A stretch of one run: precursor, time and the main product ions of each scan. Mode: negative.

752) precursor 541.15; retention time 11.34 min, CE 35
mz:472.72 int:11
mz:495.02 int:10
mz:505.22 int:100

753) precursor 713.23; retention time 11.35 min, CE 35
mz:306.95 int:6
mz:460.11 int:3
mz:479.13 int:9
mz:570.84 int:5
mz:576.81 int:10
mz:578.96 int:3
mz:586.61 int:7
mz:595.04 int:18
mz:596.84 int:42
mz:597.52 int:9
mz:629.52 int:4
mz:634.68 int:6
mz:636.62 int:11
mz:638.82 int:8
mz:644.86 int:100
mz:646.19 int:6
mz:650.85 int:4
mz:652.95 int:22
mz:654.77 int:68
mz:666.92 int:23
mz:670.73 int:5
mz:671.93 int:22
mz:672.73 int:6
mz:674.80 int:17
mz:676.80 int:14
mz:678.54 int:11
mz:682.83 int:4
mz:695.03 int:15

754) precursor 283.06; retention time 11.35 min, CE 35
mz:225.07 int:100

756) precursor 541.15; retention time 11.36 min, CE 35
mz:472.71 int:6
mz:494.99 int:5
mz:505.17 int:100

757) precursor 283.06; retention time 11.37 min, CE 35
mz:225.07 int:100

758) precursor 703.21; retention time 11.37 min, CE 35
mz:568.69 int:13
mz:576.75 int:4
mz:578.57 int:10
mz:588.78 int:5
mz:636.72 int:9
mz:646.90 int:4
mz:658.76 int:18
mz:667.23 int:100
mz:668.34 int:100
mz:669.25 int:34

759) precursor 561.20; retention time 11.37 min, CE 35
mz:326.73 int:5
mz:328.81 int:3
mz:442.68 int:26
mz:444.68 int:43
mz:492.82 int:18
mz:500.69 int:25
mz:502.65 int:100

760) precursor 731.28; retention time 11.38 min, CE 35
mz:225.04 int:4
mz:488.92 int:6
mz:492.89 int:3
mz:505.08 int:5
mz:555.05 int:7
mz:594.98 int:3
mz:596.95 int:9
mz:598.98 int:7
mz:600.14 int:5
mz:602.60 int:3
mz:610.62 int:6
mz:612.82 int:40
mz:614.70 int:52
mz:646.74 int:6
mz:654.81 int:11
mz:655.64 int:4
mz:656.74 int:12
mz:662.80 int:39
mz:670.65 int:14
mz:672.63 int:42
mz:673.89 int:17
mz:692.93 int:4
mz:694.84 int:100
mz:695.79 int:3
mz:696.55 int:4
mz:712.64 int:3
mz:713.74 int:16
mz:718.50 int:10

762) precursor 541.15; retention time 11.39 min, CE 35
mz:505.19 int:100

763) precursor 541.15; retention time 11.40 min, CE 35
mz:474.73 int:5
mz:505.21 int:100
mz:506.25 int:46
mz:507.30 int:16

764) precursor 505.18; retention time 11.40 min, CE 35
mz:161.06 int:11
mz:178.99 int:18
mz:210.92 int:4
mz:221.02 int:19
mz:262.87 int:4
mz:266.85 int:6
mz:268.88 int:39
mz:270.83 int:51
mz:272.85 int:14
mz:280.91 int:4
mz:325.16 int:100
mz:343.20 int:4
mz:386.66 int:12
mz:388.61 int:7
mz:436.73 int:4
mz:446.77 int:21
mz:458.67 int:5
mz:468.78 int:9

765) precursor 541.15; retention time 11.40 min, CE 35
mz:505.24 int:100
mz:506.24 int:27

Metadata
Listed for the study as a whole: food metagenome, blank sample
Mass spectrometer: LTQ-FT (Thermo Fisher Scientific)
Sample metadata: organism: food metagenome; food: Pork hum
Title: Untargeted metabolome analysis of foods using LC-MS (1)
